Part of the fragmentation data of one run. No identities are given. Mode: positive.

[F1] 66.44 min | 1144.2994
237.0231: 100, 266.9560: 7, 281.0420: 14, 311.0261: 35, 340.9567: 18,
355.0687: 36, 371.0563: 19, 385.1047: 12, 429.1432: 41, 445.0807: 10,
459.0870: 17, 503.1656: 11, 533.1276: 12, 607.1474: 15, 681.1570: 13,
755.3024: 8, 829.1373: 15, 1111.2799: 5, 1112.2896: 8

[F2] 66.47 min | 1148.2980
223.0613: 10, 237.0775: 100, 238.0777: 38, 239.0741: 34, 240.0746: 5,
311.0948: 5

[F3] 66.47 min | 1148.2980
237.1079: 100, 238.0600: 79, 239.0285: 51, 240.1361: 36, 249.0267: 18,
281.0435: 23, 311.1477: 38, 312.2198: 27, 313.1040: 12, 341.1651: 14,
342.9948: 23, 355.1485: 53, 356.0405: 14, 357.0580: 24, 370.9229: 21,
372.2326: 23, 373.0477: 19, 385.0934: 16, 388.0269: 11, 429.1252: 31,
430.1704: 35, 431.1724: 37, 432.1769: 20, 445.1732: 12, 461.2195: 22,
520.1682: 12, 535.1072: 17, 611.1176: 12, 683.0891: 33, 684.0992: 14,
685.2533: 20, 759.2822: 24, 832.4447: 14, 833.2130: 15, 845.1461: 12,
1113.1332: 12

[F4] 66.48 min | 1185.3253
479.3622: 38, 506.3731: 69, 576.4000: 100, 577.3370: 37, 624.7271: 9,
731.7021: 26, 774.6589: 34, 779.1370: 60, 797.3899: 28, 849.4901: 53,
850.6697: 43, 870.3365: 38, 897.4949: 14, 905.7451: 64, 922.6556: 17,
926.9363: 16, 955.6493: 41, 1128.1359: 22, 1141.1458: 47, 1144.8231: 33,
1167.9836: 31

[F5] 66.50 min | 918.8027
550.5095: 5, 573.5760: 6, 575.5901: 12, 590.5497: 4, 591.5186: 5,
601.5675: 46, 602.6025: 37, 603.6642: 53, 604.6526: 21, 605.6038: 40,
608.6272: 11, 617.5988: 22, 618.5465: 71, 619.6200: 100, 620.6296: 23,
621.6097: 39, 637.5996: 14, 639.5605: 10, 645.6707: 8, 647.5593: 8,
735.6301: 7, 859.6892: 14, 860.7573: 5, 883.8298: 82, 901.2073: 8,
901.8835: 25

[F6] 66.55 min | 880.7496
95.0851: 5, 184.0721: 100, 185.0758: 6, 209.1888: 6, 227.1991: 4,
577.5145: 16, 581.4750: 7, 607.4890: 11, 739.6531: 10

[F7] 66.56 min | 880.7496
549.4717: 20, 577.5182: 73, 579.4697: 4, 581.4735: 31, 607.4655: 100,
609.4661: 9, 739.6510: 59, 863.7349: 8

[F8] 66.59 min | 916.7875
573.5039: 6, 601.5488: 73, 603.5491: 33, 615.5162: 18, 617.5368: 100,
619.5340: 51, 857.6276: 21, 881.7703: 5, 899.7731: 19

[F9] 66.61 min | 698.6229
383.3202: 6, 397.2773: 76, 411.3065: 14, 425.3245: 65, 565.4976: 8,
579.5232: 100, 593.5392: 17

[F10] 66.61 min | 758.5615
184.0091: 100, 281.0149: 5, 364.2609: 10, 392.3129: 15, 420.3681: 5,
617.6155: 7, 699.4792: 7, 740.7072: 10

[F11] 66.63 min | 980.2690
149.0439: 64, 167.0545: 24, 221.0827: 54, 225.0412: 53, 239.0933: 44,
281.0494: 49, 285.0079: 31, 299.0599: 99, 341.0157: 36, 344.9744: 22,
355.0677: 72, 359.0260: 100, 400.9821: 8, 415.0345: 34, 418.9916: 9,
429.0859: 17, 475.0015: 7

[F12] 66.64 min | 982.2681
149.0440: 81, 150.0438: 7, 167.0538: 21, 221.0827: 63, 222.0820: 15,
223.0775: 9, 225.0408: 51, 226.0417: 13, 227.0357: 9, 239.0932: 43,
240.0948: 8, 281.0492: 51, 282.0486: 15, 283.0498: 9, 285.0072: 29,
286.0069: 10, 287.0036: 10, 295.1003: 8, 299.0599: 100, 300.0600: 25,
301.0565: 30, 341.0166: 29, 342.0188: 11, 343.0154: 9, 344.9723: 15,
346.9713: 9, 355.0670: 50, 356.0695: 29, 357.0655: 22, 359.0256: 58,
360.0253: 26, 361.0238: 30, 415.0360: 27, 416.0367: 16, 417.0335: 23,
429.0849: 17

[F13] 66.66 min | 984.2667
149.0439: 100, 150.0434: 16, 151.0409: 24, 167.0543: 34, 221.0830: 64,
222.0838: 21, 223.0795: 32, 225.0414: 62, 226.0414: 19, 227.0376: 25,
239.0933: 43, 240.0952: 17, 241.0891: 22, 281.0494: 37, 282.0473: 21,
283.0448: 31, 285.0071: 24, 287.0048: 20, 299.0600: 94, 300.0602: 48,
301.0576: 60, 302.0567: 15, 341.0160: 16, 342.0190: 16, 343.0132: 18,
355.0676: 49, 356.0697: 30, 357.0664: 58, 358.0650: 15, 359.0262: 61,
360.0269: 44, 361.0238: 73, 362.0244: 21, 415.0373: 17, 416.0387: 17,
417.0300: 26

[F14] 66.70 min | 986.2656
101.9353: 21, 149.0441: 81, 151.0396: 31, 192.1729: 21, 221.0825: 70,
222.0844: 40, 223.0805: 46, 225.0423: 70, 227.0385: 25, 239.0925: 52,
241.0895: 24, 253.9105: 19, 283.0462: 54, 284.2670: 28, 285.0055: 27,
299.0573: 50, 300.0614: 50, 301.0572: 100, 302.0569: 46, 303.0549: 23,
347.9673: 21, 355.0661: 31, 356.0605: 20, 357.0668: 73, 359.0566: 33,
360.0284: 58, 361.0239: 95, 362.0196: 43, 363.0203: 40, 417.0332: 38,
418.0342: 23, 421.0028: 18, 509.0756: 24, 640.8987: 20, 848.7280: 21,
908.3696: 21

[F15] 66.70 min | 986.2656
266.9308: 11, 268.8552: 14, 280.9470: 44, 282.0391: 40, 282.9779: 77,
284.0136: 39, 284.9450: 25, 286.0938: 9, 326.9500: 11, 341.0370: 18,
342.1121: 12, 342.9905: 36, 343.9318: 23, 344.9188: 14, 355.0004: 21,
356.0284: 25, 357.0036: 47, 358.0172: 29, 358.9948: 21, 417.0540: 11,
419.0236: 11, 429.1261: 29, 430.0221: 33, 431.0358: 100, 432.0438: 67,
433.0688: 59, 434.1121: 22, 435.0820: 13, 503.3019: 9, 504.1533: 16,
505.1281: 57, 506.0720: 65, 507.0479: 67, 508.1235: 21, 509.1400: 19,
969.2673: 21

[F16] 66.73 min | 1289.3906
393.1910: 16, 664.4056: 17, 676.6720: 26, 756.6351: 39, 778.9946: 23,
810.8452: 76, 838.7975: 34, 864.9208: 10, 881.9017: 8, 893.4771: 38,
914.0472: 31, 967.2125: 44, 1001.8962: 10, 1036.0549: 16, 1086.0564: 43,
1101.9097: 14, 1129.6146: 16, 1156.2477: 26, 1195.6213: 26, 1203.0825: 32,
1230.9106: 28, 1232.3337: 10, 1248.1674: 10, 1272.0087: 100, 1273.3885: 54

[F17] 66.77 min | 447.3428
85.1144: 18, 99.1197: 17, 141.0546: 69, 148.9627: 6, 289.0994: 100,
307.1649: 31, 431.0691: 7

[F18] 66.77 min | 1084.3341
237.0158: 100, 267.0367: 6, 281.1140: 11, 310.9598: 17, 341.0766: 10,
355.0563: 13, 371.1390: 15, 385.1817: 5, 429.1174: 12, 445.0666: 8,
459.1183: 6, 533.1984: 8, 607.2056: 10, 681.3051: 7, 755.2162: 5,
829.3232: 6, 903.3181: 4

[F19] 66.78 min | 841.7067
184.0580: 100, 185.0490: 6, 544.4777: 9, 545.4429: 13, 546.4714: 9,
547.4659: 10, 598.5415: 14, 599.5239: 19, 600.5563: 4, 601.5017: 6,
701.7712: 7, 782.6882: 7, 783.6827: 16, 807.8058: 7, 824.8783: 21,
825.7047: 80

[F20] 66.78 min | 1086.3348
223.0620: 12, 225.0412: 5, 237.0777: 100, 238.0783: 21, 239.0744: 16

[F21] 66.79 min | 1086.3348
237.0128: 100, 238.0285: 26, 239.0922: 15, 267.0552: 5, 280.9857: 8,
282.0480: 8, 311.0414: 22, 355.1172: 11, 357.0366: 8, 371.1029: 7,
372.0305: 6, 385.1194: 7, 429.1158: 7, 430.2849: 5, 431.2203: 4,
445.0785: 8, 446.2567: 6, 447.1144: 7, 459.0830: 7, 460.2564: 6,
503.3000: 6, 506.4278: 7, 607.1992: 8, 608.2516: 8, 609.1919: 6,
683.2015: 10, 757.3243: 5, 831.0216: 8, 904.0887: 5, 905.0642: 5,
979.3612: 5, 1053.2633: 6, 1054.3157: 5, 1067.7882: 4

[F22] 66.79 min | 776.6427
183.9776: 100, 385.2089: 5, 392.2065: 14, 477.3527: 47, 479.3538: 48,
491.3936: 14, 503.4887: 6, 505.4318: 6, 573.5746: 4, 575.4780: 14,
587.4847: 13, 589.5286: 5, 601.4924: 68, 615.5340: 5, 652.6704: 9,
741.6161: 9, 758.7061: 7, 759.6476: 56

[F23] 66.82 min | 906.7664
429.0746: 4, 575.6110: 6, 576.5232: 11, 577.5781: 35, 578.5640: 65,
603.6436: 4, 604.5949: 6, 605.5915: 4, 606.5282: 6, 607.5317: 35,
608.5389: 73, 609.5364: 4, 633.5229: 44, 634.5461: 100, 635.4731: 5,
636.5120: 6, 766.7281: 6, 890.7113: 14

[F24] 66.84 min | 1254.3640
1203.7704: 7, 1205.2094: 100, 1254.3750: 35

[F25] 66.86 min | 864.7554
519.4506: 48, 545.4928: 7, 551.5408: 9, 563.5112: 7, 565.4928: 18,
577.5359: 17, 591.5105: 100, 593.4613: 4, 599.4948: 5, 647.5776: 5,
805.6279: 5, 847.6692: 46

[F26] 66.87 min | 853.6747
183.9696: 34, 520.4172: 9, 534.3601: 4, 558.4935: 4, 577.6431: 6,
596.4978: 6, 597.6996: 16, 598.5352: 7, 670.5758: 8, 711.7162: 8,
712.6672: 83, 793.7125: 10, 794.5714: 100, 810.5822: 46, 821.7032: 7,
835.7139: 17, 836.6586: 34

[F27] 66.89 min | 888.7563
543.4921: 18, 571.4913: 5, 573.5204: 5, 575.6044: 27, 577.5403: 72,
587.5087: 8, 589.5300: 44, 591.4940: 18, 597.5016: 9, 601.5295: 45,
603.4582: 4, 615.4960: 100, 617.5255: 7, 623.5247: 17, 813.7502: 8,
829.7014: 5, 830.7274: 8, 853.6882: 90, 854.4412: 5, 870.9139: 18,
871.7301: 94

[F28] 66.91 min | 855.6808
184.1469: 94, 185.0138: 8, 259.3220: 5, 261.1113: 7, 265.0783: 5,
305.1728: 5, 399.6743: 5, 439.4492: 6, 441.6664: 5, 534.3629: 5,
535.7992: 8, 543.6869: 8, 549.6046: 9, 572.4500: 14, 573.5587: 13,
575.5873: 8, 582.3658: 8, 596.4819: 8, 598.5294: 6, 599.5582: 35,
600.6223: 6, 604.6484: 9, 687.0228: 6, 692.6857: 5, 712.7354: 9,
713.9012: 21, 714.7902: 83, 729.9331: 5, 743.7103: 6, 795.6670: 6,
796.6293: 59, 797.6615: 100, 812.6863: 15, 820.9642: 9, 837.9127: 78,
838.8168: 84

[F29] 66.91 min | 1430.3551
577.4553: 23, 578.7300: 54, 852.8041: 66, 1412.9379: 100

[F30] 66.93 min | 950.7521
349.0076: 11, 551.5771: 57, 575.5806: 16, 577.5223: 12, 579.5956: 8,
597.5375: 7, 601.6471: 9, 603.4702: 10, 604.4600: 11, 618.5770: 8,
620.4448: 9, 623.6444: 8, 632.6036: 8, 635.6915: 8, 649.6716: 10,
650.5262: 13, 666.4920: 9, 667.4590: 16, 668.5604: 16, 669.5096: 17,
670.5196: 11, 703.0220: 8, 833.7214: 10, 838.6338: 7, 857.8425: 11,
865.6992: 11, 887.6471: 8, 890.7081: 27, 891.7344: 16, 906.7886: 9,
908.8214: 8, 915.1620: 9, 918.6957: 10, 930.5608: 7, 932.8147: 100,
933.7844: 35

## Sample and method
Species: Mus musculus
Study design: Lipidomics of mouse lungs during normal postnatal development, comparing post-natal day 7, day 14 and adult animals. Lipid fractions from a modified Folch extraction were analysed by LC-MS/MS.
Run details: method: LC-MS/MS lipidomics, HSS T3 column, Velos Orbitrap, positive mode; strain: C57BL/6J; material: lung
Project: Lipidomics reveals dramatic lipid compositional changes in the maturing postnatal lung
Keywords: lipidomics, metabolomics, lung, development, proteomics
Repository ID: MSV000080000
